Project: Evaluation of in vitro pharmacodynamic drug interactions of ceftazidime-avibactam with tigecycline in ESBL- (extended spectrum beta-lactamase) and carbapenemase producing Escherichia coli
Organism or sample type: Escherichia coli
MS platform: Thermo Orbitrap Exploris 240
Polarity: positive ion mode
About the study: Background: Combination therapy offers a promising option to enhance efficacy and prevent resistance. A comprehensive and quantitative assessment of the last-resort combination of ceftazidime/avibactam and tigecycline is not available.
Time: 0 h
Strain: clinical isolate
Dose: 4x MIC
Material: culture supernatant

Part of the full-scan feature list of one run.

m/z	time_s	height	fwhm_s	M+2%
228.1644	327	9.3e5	8	-
228.1777	327	7.6e5	9	-
379.2052	327	6.9e5	8	-
169.1333	327	6.8e5	12	-
603.3699	327	6.7e5	7	-
552.2539	327	6.6e5	5	-
366.2132	327	6.0e5	10	-
182.0922	328	1.7e6	9	-
421.1600	328	1.5e6	8	-
667.3681	328	1.1e6	8	-
630.3892	328	9.0e5	8	-
580.3332	328	8.6e5	10	-
350.1472	328	7.0e5	12	-
649.4118	328	6.5e5	7	-
297.1553	328	6.4e5	13	-
114.0911	328	6.1e5	8	-
695.3957	328	5.9e5	6	-
433.2765	328	5.7e5	5	-
209.1031	329	2.9e6	25	-
453.2104	329	2.5e6	9	-
429.2703	329	2.3e6	24	-
84.0806	329	7.6e5	5	-
457.2632	329	7.4e5	7	-
164.0704	330	4.2e6	13	-
566.3208	330	2.1e6	9	-
634.3432	330	1.7e6	10	-
384.1584	330	1.6e6	8	-
677.4065	330	1.4e6	10	-
437.2365	330	1.4e6	10	-
612.3589	330	1.4e6	14	-
227.1519	330	1.3e6	12	-
156.0420	330	1.2e6	29	-
640.4015	330	8.2e5	11	-
537.3388	330	7.4e5	6	-
226.1461	330	7.3e5	14	-
596.3756	330	6.0e5	7	-
86.0857	330	5.8e5	9	-
233.1605	331	4.0e6	6	-
398.1683	331	6.8e5	9	-
132.1060	332	1.7e6	12	-
221.0917	332	7.8e5	9	-
585.3595	332	7.5e5	7	-
574.3437	333	7.1e5	6	-
209.1282	334	4.7e6	14	-
150.0581	334	3.2e6	32	-
394.1968	334	1.7e6	8	-
490.1848	334	1.0e6	6	-
330.2019	334	8.0e5	9	-
322.1757	334	7.7e5	8	-
69.0697	335	2.6e6	8	-
511.2503	335	1.6e6	8	-
343.2336	335	9.6e5	11	-
159.0762	335	8.5e5	8	-
467.2606	335	6.6e5	9	-
575.3211	336	1.4e6	13	-
444.2124	337	5.8e6	7	4
120.0805	337	5.0e6	8	-
72.0806	337	3.0e6	15	-
373.1601	337	2.0e6	16	-
588.3020	337	9.4e5	9	-
295.1560	337	8.0e5	6	-
669.3589	337	8.0e5	6	-
210.1316	337	5.8e5	12	-
596.3391	338	1.9e6	11	-
212.1391	338	1.5e6	9	-
589.3220	339	1.1e6	6	-
182.0810	339	1.0e6	7	-
644.3311	339	8.1e5	6	-
296.1622	339	7.5e5	6	-
74.0598	339	6.3e5	4	-
118.0827	339	1.3e6	6	-
344.1924	339	9.8e5	6	-
521.2599	339	8.0e5	6	-
408.2125	340	8.9e5	9	-
257.1466	341	7.9e5	15	-
358.1605	343	1.3e6	8	-
297.1553	343	6.2e5	8	-
227.1023	344	4.5e6	17	-
452.2498	344	3.3e6	8	4
188.0703	344	3.0e6	3	-
488.3184	344	1.8e6	9	-
454.2653	345	9.3e5	8	-
255.1582	345	8.7e5	10	-
74.0599	345	7.6e5	12	-
378.2019	346	3.6e6	31	-
119.0831	346	7.9e5	16	-
377.1849	347	6.4e5	7	-
216.1357	348	4.1e6	5	-
237.1232	349	5.3e6	10	-
70.0637	349	4.1e6	6	-
72.0806	349	1.7e6	7	-
329.1491	349	1.4e6	11	-
577.2971	349	1.2e6	10	-
215.1440	350	5.7e6	9	81
314.2182	350	3.9e6	11	-
546.3489	350	3.6e6	16	-
431.2971	350	3.0e6	8	-
319.2052	350	2.5e6	8	-
215.1495	350	1.4e6	6	-
118.0891	350	9.1e5	8	-
320.1634	350	7.2e5	8	-
340.1838	351	1.2e6	6	-
592.3331	351	1.0e6	9	-
216.1487	351	7.7e5	9	-
441.2339	352	2.0e6	17	-
356.1578	352	1.3e6	8	-
543.2652	352	6.7e5	7	-
216.1357	353	6.9e6	5	-
329.1339	353	1.8e6	14	-
228.4175	353	8.2e5	13	-
70.0645	353	5.4e6	22	-
588.3593	353	1.9e6	7	-
215.1283	353	1.8e6	10	-
169.1333	353	1.5e6	8	-
182.0810	353	1.4e6	12	-
603.3702	353	8.2e5	6	-
146.1173	354	6.6e6	5	-
374.2282	354	4.3e6	7	-
133.0315	354	3.0e6	6	-
141.0657	354	2.1e6	8	-
72.0806	354	1.7e6	6	-
215.1822	354	1.5e6	5	-
502.3231	354	1.5e6	6	-
447.2233	354	1.0e6	8	-
500.3073	355	2.3e6	8	-
288.1914	355	1.9e6	7	-
500.2232	355	1.4e6	7	-
611.3752	355	1.1e6	11	-
714.3544	355	5.9e5	8	-
566.3179	356	1.7e6	6	-
302.1495	356	1.6e6	6	-
617.3858	356	9.0e5	7	-
273.1555	356	8.8e5	11	-
352.1863	356	8.6e5	8	-
512.2710	356	6.1e5	7	-
74.0598	356	5.7e5	5	-
495.2808	357	2.9e6	6	-
429.2703	357	1.7e6	11	-
574.3438	357	1.5e6	11	-
136.0756	357	1.4e6	6	-
559.3440	357	1.0e6	6	-
370.1734	357	7.9e5	15	-
312.1317	357	6.5e5	6	-
561.2912	357	6.0e5	4	-
488.3073	358	3.4e6	7	-
274.1759	358	2.7e6	7	-
76.0755	358	1.2e6	9	-
630.3157	358	9.9e5	7	-
144.1017	358	9.0e5	9	-
497.2599	358	8.6e5	7	-
427.2547	358	5.9e5	8	-
217.0969	358	5.7e5	8	-
397.2442	359	2.3e6	12	-
102.0548	359	1.5e6	5	-
472.2843	359	1.3e6	19	-
395.1687	359	6.8e5	8	-
357.2128	360	4.7e6	7	-
61.0105	360	1.2e6	4	-
643.3469	360	9.8e5	7	-
213.1597	360	6.9e5	9	-
257.1857	360	6.9e5	16	-
70.0650	361	4.3e6	11	-
578.3208	361	2.7e6	7	-
131.1177	361	1.5e6	9	-
150.0538	361	1.2e6	5	-
681.3837	361	1.0e6	7	-
344.1448	361	6.9e5	8	-
201.1232	362	6.6e6	8	-
173.1282	362	5.8e6	8	-
699.3401	362	5.4e6	7	11
471.2920	362	2.5e6	7	-
543.3128	362	1.7e6	8	-
248.1073	362	1.4e6	7	-
248.1104	362	1.2e6	7	-
355.1609	362	9.7e5	7	-
737.2958	362	7.6e5	7	-
603.3156	362	7.3e5	7	-
372.1559	363	5.2e6	10	6
721.3220	363	2.0e6	7	-
358.1606	363	1.8e6	8	-
376.1533	363	1.0e6	8	-
628.3000	363	8.8e5	7	-
72.0794	363	6.1e5	11	-
156.0719	364	6.5e6	7	-
709.3786	364	6.2e5	7	-
552.2512	365	6.8e6	5	9
471.2807	365	5.4e6	19	-
655.3140	365	3.1e6	6	-
511.2867	365	2.9e6	11	-
532.2793	365	2.2e6	6	-
677.2958	365	1.5e6	6	-
150.0541	365	1.4e6	7	-
693.2702	365	6.3e5	4	-
150.0602	365	5.8e6	5	15
520.2792	365	5.7e6	6	-
151.0574	365	2.0e6	13	-
575.3213	365	1.8e6	7	-
157.0969	365	1.2e6	14	-
611.2882	365	9.9e5	4	-
129.1020	365	9.5e5	14	-
